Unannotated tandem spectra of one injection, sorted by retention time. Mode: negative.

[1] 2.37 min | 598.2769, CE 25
Peak m/z | 462.3007 | 215.8840 | 530.2809 | 174.9568 | 305.1475 | 348.2744 | 79.9755 | 93.0176 | 471.0651 | 315.3674 | 119.8920
Abund | 100 | 17 | 14 | 10 | 9 | 8 | 8 | 8 | 8 | 8 | 7

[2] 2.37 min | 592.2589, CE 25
Peak m/z | 546.2547 | 164.9275 | 174.9543 | 304.9160 | 223.9641 | 217.9419 | 516.0081 | 374.6508 | 464.1078 | 112.9854 | 145.1546 | 105.0603
Abund | 100 | 34 | 26 | 25 | 23 | 19 | 17 | 15 | 15 | 15 | 14 | 13

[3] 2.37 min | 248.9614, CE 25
Peak m/z | 112.9849 | 180.9122 | 180.9237
Abund | 100 | 18 | 8

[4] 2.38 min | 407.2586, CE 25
Peak m/z | 407.2579 | 167.0113 | 110.9846 | 239.2386 | 78.9580 | 270.8849 | 174.9561 | 341.9922 | 111.0225 | 91.9403
Abund | 100 | 30 | 16 | 11 | 10 | 5 | 4 | 3 | 3 | 3

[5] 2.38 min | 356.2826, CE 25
Peak m/z | 116.0350 | 174.9564 | 356.2825 | 288.9374 | 248.9042 | 158.9773 | 112.9853 | 301.7496 | 99.1339 | 79.0663
Abund | 100 | 83 | 68 | 51 | 34 | 33 | 28 | 21 | 17 | 16

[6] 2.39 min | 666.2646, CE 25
Peak m/z | 462.3028 | 112.9848 | 530.2877 | 301.9213 | 101.0037 | 217.9571 | 300.3702 | 174.9569 | 164.9284
Abund | 100 | 18 | 15 | 13 | 13 | 13 | 13 | 13 | 11

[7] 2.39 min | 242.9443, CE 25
Peak m/z | 174.9560 | 146.9608
Abund | 100 | 28

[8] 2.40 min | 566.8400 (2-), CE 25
Peak m/z | 301.9211 | 294.8868 | 304.9158 | 281.2494 | 278.9162 | 507.3282 | 506.3310 | 875.8945 | 277.1985 | 345.0459 | 158.9799 | 383.5237 | 362.8804 | 331.6490 | 285.4213 | 660.1202
Abund | 100 | 96 | 79 | 58 | 57 | 53 | 38 | 32 | 31 | 31 | 30 | 30 | 28 | 28 | 27 | 26

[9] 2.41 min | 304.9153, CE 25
Peak m/z | 174.9560 | 146.9608
Abund | 100 | 17

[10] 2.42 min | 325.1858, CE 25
Peak m/z | 325.1848 | 189.0083 | 174.9557 | 301.9171 | 146.9607 | 188.9497 | 217.9418 | 111.9461
Abund | 100 | 22 | 16 | 8 | 7 | 7 | 5 | 4

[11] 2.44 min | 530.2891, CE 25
Peak m/z | 462.3013 | 196.0385 | 174.9570 | 333.2795 | 140.0116 | 190.9269 | 242.9457 | 102.0739
Abund | 100 | 15 | 8 | 8 | 8 | 5 | 5 | 4

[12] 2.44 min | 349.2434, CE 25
Peak m/z | 349.2433 | 302.9357 | 301.9242 | 320.9461 | 212.9330 | 218.9825 | 290.9380 | 174.9564 | 188.2318 | 119.9697 | 112.9851 | 127.0389
Abund | 100 | 9 | 6 | 6 | 5 | 5 | 4 | 3 | 3 | 3 | 3 | 2

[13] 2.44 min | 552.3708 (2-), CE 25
Peak m/z | 492.3489 | 506.2555 | 580.6548 | 429.6965 | 509.9753 | 755.6572 | 484.3153 | 873.6984 | 113.5795 | 83.0812 | 141.3795 | 205.5392
Abund | 100 | 23 | 19 | 19 | 18 | 17 | 17 | 17 | 16 | 15 | 15 | 15

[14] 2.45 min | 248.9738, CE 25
Peak m/z | 248.9740 | 112.9849 | 180.9121 | 180.9234
Abund | 100 | 92 | 16 | 8

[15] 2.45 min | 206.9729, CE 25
Peak m/z | 162.9826 | 206.9732 | 118.9924
Abund | 100 | 50 | 13

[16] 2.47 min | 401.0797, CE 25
Peak m/z | 331.1111 | 112.9850 | 357.0897 | 313.0989 | 174.9559 | 180.9723 | 216.2585 | 264.8759 | 248.9077
Abund | 100 | 97 | 96 | 40 | 21 | 20 | 19 | 18 | 16

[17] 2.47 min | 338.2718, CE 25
Peak m/z | 338.2717 | 214.0126 | 301.9310 | 213.9908 | 146.9378 | 179.8167 | 146.0215 | 175.0058
Abund | 100 | 18 | 14 | 7 | 6 | 6 | 6 | 5

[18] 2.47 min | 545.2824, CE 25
Peak m/z | 545.2823 | 278.9164 | 408.8744 | 301.9361 | 517.2845 | 234.7878
Abund | 100 | 12 | 8 | 7 | 4 | 4

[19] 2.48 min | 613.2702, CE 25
Peak m/z | 545.2821 | 408.8757 | 174.9562 | 214.1998 | 278.9166 | 301.9119 | 214.2207 | 277.9492 | 476.8700 | 170.8557 | 384.1494
Abund | 100 | 29 | 27 | 27 | 19 | 16 | 12 | 10 | 10 | 10 | 10

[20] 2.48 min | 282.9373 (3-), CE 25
Peak m/z | 146.9609 | 152.9784 | 301.9289 | 128.4211 | 217.3455 | 168.6040 | 361.5860 | 168.3808 | 321.0943 | 78.2338 | 77.4991
Abund | 100 | 28 | 17 | 14 | 14 | 14 | 14 | 14 | 14 | 13 | 12

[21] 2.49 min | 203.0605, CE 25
Peak m/z | 161.0130 | 203.0605 | 118.9655 | 156.9988 | 114.9380 | 158.9973
Abund | 100 | 24 | 10 | 8 | 6 | 4

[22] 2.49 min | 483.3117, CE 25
Peak m/z | 483.3122 | 278.9154 | 415.3228 | 346.9018 | 301.9361 | 358.7466
Abund | 100 | 85 | 75 | 10 | 9 | 5

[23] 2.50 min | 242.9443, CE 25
Peak m/z | 174.9560 | 146.9608
Abund | 100 | 27

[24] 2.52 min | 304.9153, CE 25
Peak m/z | 174.9559 | 146.9608
Abund | 100 | 17

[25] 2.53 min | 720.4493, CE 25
Peak m/z | 171.1024 | 281.2513 | 660.4283 | 112.9851 | 403.2400 | 155.8662
Abund | 100 | 57 | 34 | 14 | 14 | 12

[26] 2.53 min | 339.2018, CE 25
Peak m/z | 339.2007 | 171.8599 | 318.7362
Abund | 100 | 9 | 7

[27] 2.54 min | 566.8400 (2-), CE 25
Peak m/z | 294.8860 | 304.9169 | 214.8831 | 278.9172 | 281.2494 | 631.1713 | 301.9396 | 226.9652 | 301.9083 | 617.0505 | 430.8815 | 362.8835 | 133.2668 | 214.5790 | 149.0277 | 78.4646 | 105.9740 | 105.5210
Abund | 100 | 51 | 39 | 32 | 29 | 26 | 26 | 24 | 23 | 23 | 22 | 21 | 20 | 19 | 19 | 18 | 18 | 18

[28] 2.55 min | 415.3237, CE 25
Peak m/z | 415.3230 | 278.9157 | 148.9568 | 213.9896 | 213.9682 | 301.9386 | 174.8698 | 282.2545 | 250.9195 | 133.1163 | 174.0648
Abund | 100 | 89 | 14 | 13 | 11 | 9 | 7 | 6 | 6 | 6 | 5

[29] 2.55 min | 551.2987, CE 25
Peak m/z | 278.9162 | 483.3104 | 215.8634 | 301.9229 | 551.2998 | 112.9847 | 516.8535 | 265.7263 | 158.8322 | 341.1158 | 346.9040
Abund | 100 | 49 | 43 | 36 | 31 | 21 | 20 | 18 | 18 | 18 | 17

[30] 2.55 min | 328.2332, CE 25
Peak m/z | 191.9462 | 174.9551 | 241.0509 | 197.0622 | 146.9238 | 301.9340 | 215.9070 | 196.1450 | 191.1487 | 195.8157 | 147.9383
Abund | 100 | 48 | 22 | 19 | 16 | 13 | 12 | 10 | 10 | 10 | 9

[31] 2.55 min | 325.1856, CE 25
Peak m/z | 325.1846 | 189.0076 | 174.9563 | 188.9494 | 126.9044 | 279.8580 | 301.9122 | 146.9610 | 178.9493 | 178.9958 | 104.9529 | 119.0469 | 104.0506
Abund | 100 | 25 | 15 | 10 | 10 | 9 | 7 | 7 | 6 | 6 | 6 | 5 | 5

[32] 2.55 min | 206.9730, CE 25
Peak m/z | 162.9826 | 206.9731 | 118.9924
Abund | 100 | 49 | 13

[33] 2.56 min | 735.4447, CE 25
Peak m/z | 657.4662 | 539.4216 | 255.1150 | 114.0374 | 158.0282 | 620.3826 | 174.0558 | 112.9848 | 519.3876 | 217.2549 | 269.8040 | 211.1243 | 478.4597 | 587.7080 | 158.0615
Abund | 100 | 46 | 44 | 24 | 10 | 9 | 9 | 9 | 8 | 6 | 5 | 5 | 5 | 5 | 4

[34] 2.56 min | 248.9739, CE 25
Peak m/z | 248.9741 | 112.9850 | 180.9120 | 180.9235
Abund | 100 | 91 | 14 | 8

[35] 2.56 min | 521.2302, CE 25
Peak m/z | 351.2666 | 112.9849 | 385.2559 | 453.2367 | 248.9606 | 407.2368 | 180.9734 | 316.8879 | 215.7839 | 174.9552 | 301.9140 | 446.2124 | 188.1578 | 479.9914 | 453.1754 | 225.1576 | 301.9478 | 98.0308
Abund | 100 | 90 | 79 | 60 | 47 | 40 | 24 | 24 | 21 | 18 | 18 | 16 | 13 | 13 | 12 | 12 | 11 | 11

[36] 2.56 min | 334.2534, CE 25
Peak m/z | 129.9757 | 174.9559 | 154.9336 | 112.9850 | 301.9333 | 140.0655 | 190.2348 | 275.0095
Abund | 100 | 41 | 32 | 28 | 24 | 18 | 16 | 16

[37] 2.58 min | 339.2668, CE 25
Peak m/z | 339.2672 | 215.0236 | 295.2786 | 126.9050 | 203.9368 | 134.9773 | 158.9277 | 197.1014 | 249.8432
Abund | 100 | 12 | 8 | 6 | 5 | 5 | 4 | 4 | 4

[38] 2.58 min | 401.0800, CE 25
Peak m/z | 331.1098 | 357.0891 | 112.9849 | 213.8415 | 313.0992 | 301.9357 | 264.8758 | 264.9336 | 174.9570 | 311.0636 | 165.1183 | 248.9057 | 217.1659 | 175.1875 | 75.0122
Abund | 100 | 72 | 66 | 38 | 34 | 25 | 17 | 16 | 14 | 11 | 11 | 11 | 10 | 10 | 9

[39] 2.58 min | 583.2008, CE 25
Peak m/z | 469.2072 | 174.9563 | 515.2117 | 242.9441 | 423.2196 | 301.9228 | 214.1715 | 310.9329 | 491.1942 | 267.2910 | 204.8969 | 310.8707 | 412.4710 | 94.0237
Abund | 100 | 93 | 68 | 62 | 50 | 28 | 24 | 21 | 20 | 11 | 11 | 10 | 9 | 9

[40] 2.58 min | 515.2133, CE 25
Peak m/z | 423.2193 | 174.9559 | 469.2074 | 242.9445 | 515.2158 | 310.8716 | 310.9331 | 215.0716 | 301.9418 | 301.9090 | 247.8210 | 254.8995
Abund | 100 | 98 | 80 | 44 | 14 | 10 | 10 | 8 | 7 | 6 | 5 | 4

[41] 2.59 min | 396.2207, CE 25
Peak m/z | 191.9465 | 100.9671 | 396.2199 | 174.9562 | 328.2338 | 126.9045 | 146.9224 | 370.3333
Abund | 100 | 55 | 54 | 38 | 31 | 20 | 19 | 17

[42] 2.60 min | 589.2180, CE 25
Peak m/z | 351.2651 | 385.2555 | 453.2422 | 112.9851 | 407.2376 | 304.9166 | 316.8888 | 248.9613 | 377.2590 | 174.8936 | 475.2145 | 400.7871 | 114.9152 | 199.9130
Abund | 100 | 81 | 72 | 63 | 47 | 35 | 30 | 28 | 21 | 20 | 20 | 19 | 18 | 18

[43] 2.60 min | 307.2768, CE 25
Peak m/z | 307.2767 | 102.9562 | 174.9552 | 260.9324 | 214.9268 | 176.9591 | 278.9435 | 111.0557 | 112.9847 | 238.8743 | 301.9465 | 301.9079 | 250.2540 | 238.2539 | 304.1728
Abund | 100 | 43 | 13 | 9 | 9 | 8 | 8 | 8 | 7 | 5 | 5 | 4 | 4 | 3 | 3

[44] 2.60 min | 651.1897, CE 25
Peak m/z | 242.9441 | 469.2107 | 174.9563 | 515.2136 | 301.9411 | 491.1956 | 537.1932 | 310.9301 | 423.2225 | 333.7781
Abund | 100 | 99 | 90 | 80 | 66 | 43 | 31 | 26 | 24 | 20

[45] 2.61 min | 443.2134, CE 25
Peak m/z | 351.2670 | 443.2147 | 102.9559 | 307.2758 | 385.2555 | 301.9181 | 407.2386 | 102.0768 | 375.2523 | 174.9564 | 392.3412
Abund | 100 | 84 | 39 | 37 | 34 | 18 | 17 | 16 | 16 | 15 | 13

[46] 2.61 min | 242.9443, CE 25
Peak m/z | 174.9559 | 146.9608
Abund | 100 | 27

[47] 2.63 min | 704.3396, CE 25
Peak m/z | 112.9850 | 180.9736 | 301.9351 | 301.9026 | 459.9727
Abund | 100 | 15 | 10 | 6 | 6

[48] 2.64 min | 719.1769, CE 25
Peak m/z | 515.2193 | 242.9456 | 174.9562 | 469.2104 | 112.9856 | 310.9329 | 322.0766 | 304.9154 | 207.1723 | 270.7672
Abund | 100 | 99 | 93 | 90 | 60 | 49 | 46 | 45 | 41 | 35

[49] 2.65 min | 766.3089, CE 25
Peak m/z | 174.9562 | 301.9289 | 242.9442 | 112.9846 | 273.9355 | 303.0542
Abund | 100 | 19 | 12 | 10 | 8 | 8

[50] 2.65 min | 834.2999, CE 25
Peak m/z | 174.9564 | 242.9442 | 215.6516 | 301.9355 | 101.4596 | 99.4063 | 80.2058
Abund | 100 | 31 | 20 | 13 | 11 | 10 | 9

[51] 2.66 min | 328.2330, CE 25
Peak m/z | 191.9468 | 174.9557 | 197.0609 | 241.0514 | 146.9235 | 240.0673 | 301.9211 | 192.9286 | 214.9347 | 90.9325 | 214.9148 | 328.2323 | 147.9413 | 285.0410 | 276.2378 | 146.9355
Abund | 100 | 59 | 38 | 30 | 27 | 25 | 25 | 22 | 18 | 17 | 16 | 16 | 15 | 14 | 13 | 12

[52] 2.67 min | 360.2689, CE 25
Peak m/z | 301.9166 | 224.9394 | 157.0112 | 248.9022 | 288.1562 | 90.0474 | 161.0730
Abund | 100 | 65 | 65 | 43 | 39 | 38 | 38

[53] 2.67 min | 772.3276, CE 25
Peak m/z | 112.9849 | 215.1547 | 301.9141 | 180.9746 | 544.6630 | 377.3875 | 173.8250 | 262.0325 | 343.0318
Abund | 100 | 16 | 13 | 11 | 9 | 8 | 7 | 7 | 7

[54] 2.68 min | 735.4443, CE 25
Peak m/z | 657.4666 | 255.1147 | 539.4239 | 114.0378 | 174.0566 | 158.0282 | 112.9851 | 301.9252 | 211.1250 | 437.5283 | 584.9371 | 646.0952 | 620.3766 | 526.3655 | 94.1245 | 361.4334 | 717.9682 | 115.1044
Abund | 100 | 54 | 51 | 22 | 13 | 12 | 11 | 10 | 7 | 7 | 6 | 6 | 6 | 6 | 6 | 6 | 6 | 5

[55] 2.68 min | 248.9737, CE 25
Peak m/z | 112.9850 | 248.9741 | 180.9122 | 180.9236
Abund | 100 | 91 | 14 | 10

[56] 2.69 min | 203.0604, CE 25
Peak m/z | 161.0130 | 203.0603 | 118.9657 | 114.9381 | 156.9991
Abund | 100 | 22 | 10 | 8 | 8

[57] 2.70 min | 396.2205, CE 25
Peak m/z | 191.9464 | 100.9674 | 213.8431 | 396.2227 | 301.9244 | 328.2342 | 174.9567 | 192.9290 | 191.9302 | 336.0344
Abund | 100 | 72 | 67 | 64 | 61 | 59 | 53 | 31 | 24 | 22

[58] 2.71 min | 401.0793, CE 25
Peak m/z | 331.1105 | 112.9847 | 357.0899 | 313.0985 | 301.9281 | 264.9375 | 213.9362 | 174.9565 | 248.9046 | 213.9595 | 264.8751 | 180.9736 | 333.0019 | 257.9446 | 96.9989 | 153.9398
Abund | 100 | 75 | 65 | 33 | 32 | 25 | 20 | 20 | 18 | 18 | 16 | 14 | 12 | 10 | 10 | 9

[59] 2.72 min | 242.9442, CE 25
Peak m/z | 174.9560 | 146.9608
Abund | 100 | 29

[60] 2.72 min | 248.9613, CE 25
Peak m/z | 112.9849 | 180.9118 | 180.9230
Abund | 100 | 13 | 9

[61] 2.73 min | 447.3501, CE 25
Peak m/z | 174.9560 | 242.9443 | 214.0726 | 301.9439 | 133.0401 | 301.9087 | 310.9300
Abund | 100 | 31 | 9 | 6 | 5 | 4 | 4

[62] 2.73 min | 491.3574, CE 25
Peak m/z | 423.0619 | 218.9828 | 447.1474 | 423.2803 | 174.9558 | 435.2248 | 112.9851 | 199.2269 | 86.0969 | 263.0592 | 82.8874
Abund | 100 | 95 | 76 | 67 | 63 | 43 | 38 | 35 | 34 | 34 | 32

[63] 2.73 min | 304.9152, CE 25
Peak m/z | 174.9560 | 146.9608
Abund | 100 | 16

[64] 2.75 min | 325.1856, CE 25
Peak m/z | 325.1849 | 189.0085 | 174.9558 | 188.9497 | 146.9604 | 301.9164 | 188.9321 | 108.9229 | 144.9031 | 215.2620 | 279.8588 | 144.9429 | 104.9529 | 296.8702 | 316.3890
Abund | 100 | 18 | 9 | 7 | 5 | 4 | 4 | 4 | 3 | 3 | 3 | 3 | 3 | 3 | 2

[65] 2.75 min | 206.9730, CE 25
Peak m/z | 162.9826 | 206.9730 | 118.9924
Abund | 100 | 47 | 14

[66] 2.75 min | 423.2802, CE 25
Peak m/z | 423.2804 | 218.9825 | 215.0754 | 301.9267 | 96.9593 | 215.0958 | 235.2943 | 140.1299
Abund | 100 | 6 | 2 | 2 | 1 | 1 | 1 | 1

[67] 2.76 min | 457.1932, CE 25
Peak m/z | 457.1929 | 174.9560 | 160.9769 | 118.9657 | 276.8976 | 304.9136 | 301.9388 | 320.8873 | 146.9608 | 377.2818 | 427.7366 | 90.9702 | 370.4320 | 255.0576
Abund | 100 | 32 | 12 | 5 | 5 | 5 | 4 | 3 | 3 | 2 | 2 | 2 | 2 | 2

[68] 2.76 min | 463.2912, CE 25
Peak m/z | 463.2897 | 174.9562 | 190.9281 | 395.2215 | 96.9589 | 112.9845 | 301.9212 | 242.9443 | 327.2346 | 326.9122 | 258.9227 | 394.9687 | 393.0137 | 428.6680 | 117.9361
Abund | 100 | 27 | 12 | 10 | 9 | 9 | 8 | 7 | 7 | 5 | 4 | 4 | 3 | 3 | 3

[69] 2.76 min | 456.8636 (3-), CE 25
Peak m/z | 174.9562 | 304.9153 | 320.8869 | 213.9973 | 301.9385 | 252.9149 | 276.8954 | 168.4603 | 411.1789 | 81.3962 | 135.5959
Abund | 100 | 41 | 29 | 24 | 12 | 9 | 8 | 7 | 7 | 6 | 6

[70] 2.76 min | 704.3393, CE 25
Peak m/z | 112.9849 | 301.9279 | 180.9728 | 132.9582 | 436.2930 | 630.3309 | 320.0332 | 127.1667 | 94.9632
Abund | 100 | 11 | 10 | 9 | 8 | 7 | 7 | 7 | 6

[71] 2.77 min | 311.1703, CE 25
Peak m/z | 174.9559 | 311.1698 | 146.9608
Abund | 100 | 10 | 9

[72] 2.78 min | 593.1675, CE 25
Peak m/z | 457.1937 | 174.9558 | 304.9155 | 252.9148 | 242.9436 | 320.8850 | 134.9411 | 112.8810
Abund | 100 | 82 | 34 | 15 | 13 | 9 | 8 | 6

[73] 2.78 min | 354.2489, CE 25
Peak m/z | 218.9831 | 301.9277 | 218.9498 | 257.9115 | 239.9022 | 226.9894 | 224.0774
Abund | 100 | 40 | 25 | 22 | 21 | 17 | 17

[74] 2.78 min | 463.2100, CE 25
Peak m/z | 174.9559 | 190.9293 | 463.2108 | 96.9591 | 395.2222 | 112.9844 | 327.2329 | 242.9443 | 146.9382 | 394.9727 | 142.0365
Abund | 100 | 49 | 47 | 39 | 32 | 29 | 25 | 24 | 21 | 15 | 10

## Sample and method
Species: Homo sapiens
Mass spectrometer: ABI Sciex 6600 TripleTOF
Material: Cultured cells
Strain: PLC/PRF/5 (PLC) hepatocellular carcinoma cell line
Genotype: wild type
This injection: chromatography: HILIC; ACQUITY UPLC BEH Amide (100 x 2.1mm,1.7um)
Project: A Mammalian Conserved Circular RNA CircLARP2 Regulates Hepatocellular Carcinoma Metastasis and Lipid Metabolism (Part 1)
